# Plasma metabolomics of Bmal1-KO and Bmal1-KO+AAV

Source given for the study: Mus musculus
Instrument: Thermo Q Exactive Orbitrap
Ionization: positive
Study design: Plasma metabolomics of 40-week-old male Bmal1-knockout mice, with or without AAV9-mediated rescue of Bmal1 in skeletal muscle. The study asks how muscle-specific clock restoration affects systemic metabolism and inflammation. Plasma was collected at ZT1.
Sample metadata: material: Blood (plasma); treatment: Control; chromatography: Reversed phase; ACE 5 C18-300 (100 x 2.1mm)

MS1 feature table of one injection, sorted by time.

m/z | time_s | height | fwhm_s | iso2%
74.024 | 91 | 3.3e5 | 1 | -
183.080 | 91 | 1.1e5 | 67 | -
157.122 | 92 | 2.2e5 | 85 | -
326.137 | 92 | 1.1e5 | 2 | -
119.082 | 92 | 1.2e5 | 4 | -
130.008 | 92 | 3.6e5 | 52 | -
215.042 | 92 | 1.9e5 | 2 | -
207.174 | 92 | 1.3e5 | 65 | -
174.052 | 93 | 1.4e5 | 4 | -
143.031 | 93 | 2.0e5 | 3 | -
167.106 | 93 | 1.3e5 | 66 | -
203.102 | 93 | 1.6e5 | 4 | -
197.052 | 94 | 1.3e5 | 4 | -
134.081 | 94 | 1.5e5 | 4 | -
176.055 | 94 | 2.0e5 | 3 | -
134.044 | 94 | 1.4e5 | 4 | -
123.047 | 94 | 1.1e5 | 3 | -
283.032 | 95 | 2.3e5 | 4 | -
209.055 | 95 | 1.0e6 | 3 | -
155.045 | 95 | 3.6e5 | 3 | -
136.062 | 95 | 3.4e5 | 3 | -
171.534 | 95 | 2.8e5 | 3 | -
179.045 | 95 | 2.5e5 | 3 | -
187.031 | 95 | 1.5e5 | 3 | -
129.052 | 98 | 5.6e5 | 3 | -
212.102 | 98 | 1.3e5 | 3 | -
173.092 | 98 | 2.0e5 | 4 | -
156.042 | 99 | 4.9e5 | 12 | -
186.112 | 99 | 3.8e5 | 4 | -
208.063 | 99 | 1.7e5 | 4 | -
128.071 | 99 | 1.4e5 | 6 | -
131.034 | 100 | 6.0e5 | 3 | -
171.026 | 100 | 2.7e5 | 3 | -
137.026 | 100 | 3.1e5 | 3 | -
100.040 | 100 | 2.3e5 | 4 | -
142.086 | 101 | 5.0e5 | 5 | -
154.097 | 101 | 3.8e5 | 3 | -
159.008 | 101 | 2.6e5 | 3 | -
164.068 | 101 | 1.5e5 | 5 | -
257.146 | 101 | 1.5e5 | 15 | -
187.144 | 101 | 1.3e5 | 4 | -
113.024 | 101 | 3.7e5 | 5 | -
205.050 | 101 | 1.3e5 | 3 | -
117.055 | 102 | 2.9e5 | 65 | -
157.047 | 102 | 2.0e5 | 4 | -
263.170 | 103 | 2.9e5 | 3 | -
151.035 | 103 | 1.3e5 | 44 | -
139.050 | 103 | 8.8e5 | 3 | -
141.066 | 104 | 9.2e5 | 3 | -
282.048 | 104 | 1.9e5 | 5 | -
217.129 | 104 | 1.8e5 | 3 | -
488.180 | 104 | 1.2e5 | 2 | -
138.055 | 104 | 2.1e5 | 4 | -
136.037 | 104 | 1.9e5 | 4 | -
266.074 | 105 | 7.7e5 | 4 | -
245.096 | 105 | 6.7e5 | 3 | -
509.159 | 105 | 6.3e5 | 3 | -
487.177 | 105 | 5.3e5 | 3 | -
143.959 | 105 | 2.8e5 | 53 | -
197.053 | 105 | 1.7e5 | 4 | -
129.066 | 105 | 1.3e5 | 4 | -
99.531 | 105 | 5.3e5 | 44 | -
383.152 | 105 | 6.4e5 | 4 | -
198.087 | 105 | 1.5e5 | 3 | -
226.068 | 105 | 1.3e5 | 4 | -
130.017 | 105 | 1.7e5 | 44 | -
134.987 | 105 | 1.1e5 | 45 | -
243.083 | 105 | 1.1e5 | 4 | -
348.069 | 106 | 5.4e5 | 4 | -
172.977 | 106 | 1.1e5 | 45 | -
312.110 | 106 | 6.8e5 | 3 | 5
131.034 | 106 | 4.4e5 | 4 | -
189.122 | 106 | 1.1e5 | 4 | -
162.967 | 107 | 1.8e5 | 61 | -
155.031 | 109 | 2.3e5 | 3 | -
79.018 | 109 | 1.1e6 | 73 | -
90.526 | 109 | 1.0e6 | 33 | -
83.022 | 110 | 2.6e5 | 26 | -
118.050 | 110 | 1.5e5 | 4 | -
171.992 | 110 | 1.2e5 | 48 | -
176.164 | 111 | 1.7e5 | 4 | -
146.117 | 112 | 6.1e5 | 4 | -
158.117 | 112 | 3.1e5 | 6 | -
156.042 | 112 | 6.2e5 | 10 | -
172.096 | 112 | 1.5e5 | 3 | -
120.065 | 113 | 2.2e5 | 4 | -
86.097 | 113 | 2.1e5 | 6 | -
195.115 | 113 | 1.1e5 | 4 | -
172.040 | 114 | 7.2e5 | 4 | 4
162.076 | 114 | 5.5e5 | 4 | -
257.146 | 114 | 2.0e5 | 9 | -
105.055 | 114 | 1.6e5 | 3 | -
100.076 | 114 | 2.0e5 | 5 | -
184.058 | 114 | 1.9e5 | 4 | -
86.060 | 114 | 1.5e5 | 6 | -
148.018 | 115 | 1.5e5 | 45 | -
122.019 | 115 | 1.2e5 | 45 | -
148.096 | 115 | 3.8e5 | 4 | -
134.534 | 116 | 1.1e5 | 3 | -
190.143 | 117 | 1.7e5 | 3 | -
439.177 | 117 | 1.6e5 | 2 | -
109.029 | 117 | 1.5e5 | 4 | -
153.546 | 117 | 1.4e5 | 3 | -
247.057 | 117 | 1.5e5 | 3 | -
84.045 | 117 | 5.4e5 | 4 | -
229.974 | 117 | 2.1e5 | 3 | -
145.049 | 117 | 3.8e5 | 5 | -
226.128 | 117 | 3.8e5 | 3 | -
338.143 | 117 | 1.1e5 | 2 | -
259.092 | 118 | 4.5e5 | 2 | -
127.039 | 118 | 3.0e5 | 6 | -
110.060 | 118 | 1.4e5 | 4 | -
155.045 | 118 | 1.3e5 | 3 | -
122.060 | 118 | 1.3e5 | 4 | -
298.077 | 118 | 3.3e5 | 3 | -
252.987 | 118 | 2.8e5 | 4 | -
377.129 | 118 | 2.2e5 | 3 | -
389.973 | 118 | 1.5e5 | 3 | -
268.959 | 119 | 3.3e5 | 3 | -
390.982 | 119 | 3.1e5 | 3 | -
270.998 | 119 | 2.7e5 | 4 | -
249.144 | 119 | 2.6e5 | 3 | -
151.111 | 119 | 2.5e5 | 86 | -
267.951 | 119 | 2.2e5 | 4 | -
359.045 | 119 | 1.9e5 | 3 | -
163.060 | 119 | 1.5e5 | 5 | -
183.101 | 119 | 1.4e5 | 66 | -
141.127 | 119 | 1.2e5 | 67 | -
543.038 | 119 | 1.1e5 | 3 | -
141.041 | 119 | 1.8e5 | 3 | -
197.013 | 119 | 1.3e5 | 3 | -
315.079 | 119 | 3.3e5 | 5 | -
397.042 | 119 | 1.4e5 | 3 | -
375.039 | 119 | 1.3e5 | 3 | -
312.110 | 119 | 2.5e5 | 5 | -
139.075 | 119 | 2.1e5 | 5 | -
157.083 | 119 | 2.1e5 | 45 | -
375.010 | 119 | 1.8e5 | 3 | -
255.020 | 119 | 1.4e5 | 4 | -
207.012 | 120 | 2.6e5 | 3 | -
353.058 | 120 | 1.3e5 | 3 | -
290.134 | 120 | 1.9e5 | 3 | -
118.050 | 120 | 1.4e5 | 4 | -
121.101 | 120 | 1.2e5 | 50 | -
163.111 | 121 | 3.7e5 | 84 | -
84.960 | 121 | 2.9e5 | 46 | -
215.015 | 123 | 6.2e5 | 4 | -
147.029 | 123 | 3.1e5 | 4 | -
210.060 | 123 | 1.7e5 | 4 | -
139.002 | 123 | 1.5e5 | 4 | -
175.023 | 123 | 1.9e5 | 4 | 14
145.512 | 123 | 1.1e5 | 4 | -
129.018 | 123 | 7.4e5 | 4 | -
157.013 | 123 | 1.7e5 | 4 | -
154.047 | 123 | 1.1e6 | 4 | -
114.055 | 123 | 1.0e6 | 4 | -
132.065 | 123 | 1.0e6 | 5 | -
147.076 | 124 | 1.6e5 | 4 | -
169.058 | 124 | 1.2e5 | 3 | -
175.003 | 125 | 6.4e5 | 3 | 5
153.021 | 125 | 1.7e5 | 3 | -
175.107 | 125 | 1.4e5 | 3 | -
135.011 | 125 | 4.8e5 | 3 | -
190.118 | 125 | 2.6e5 | 3 | -
182.985 | 126 | 8.7e5 | 51 | -
161.969 | 126 | 3.3e5 | 44 | -
139.963 | 126 | 2.1e5 | 52 | -
186.980 | 126 | 1.7e5 | 45 | -
157.974 | 126 | 1.3e5 | 42 | -
200.972 | 126 | 1.8e5 | 54 | -
163.965 | 126 | 1.3e5 | 44 | -
140.961 | 126 | 1.1e5 | 44 | -
184.985 | 127 | 3.9e5 | 53 | -
186.956 | 127 | 2.5e5 | 45 | -
128.019 | 127 | 1.0e6 | 50 | -
128.951 | 128 | 3.3e5 | 54 | -
118.123 | 128 | 1.9e5 | 11 | -
286.121 | 128 | 2.3e5 | 4 | -
231.097 | 128 | 2.5e5 | 5 | -
308.103 | 129 | 5.1e5 | 4 | 5
247.139 | 129 | 1.1e5 | 3 | -
128.070 | 130 | 3.7e5 | 4 | -
125.021 | 130 | 7.6e5 | 4 | -
103.039 | 130 | 7.0e5 | 5 | -
197.984 | 130 | 2.8e5 | 4 | 17
109.521 | 130 | 1.9e5 | 4 | -
147.002 | 130 | 1.3e5 | 4 | -
156.042 | 130 | 6.6e5 | 16 | -
148.977 | 131 | 5.5e5 | 43 | -
125.002 | 131 | 1.8e5 | 44 | -
143.996 | 131 | 3.1e5 | 43 | -
105.003 | 132 | 1.9e5 | 44 | -
97.008 | 132 | 1.9e5 | 17 | -
166.086 | 132 | 1.9e5 | 3 | -
286.139 | 132 | 1.3e5 | 3 | -
176.971 | 132 | 3.1e5 | 43 | -
88.024 | 133 | 9.4e5 | 45 | -
102.970 | 133 | 1.9e5 | 45 | -
130.086 | 134 | 1.5e5 | 4 | -
131.081 | 134 | 4.0e5 | 3 | -
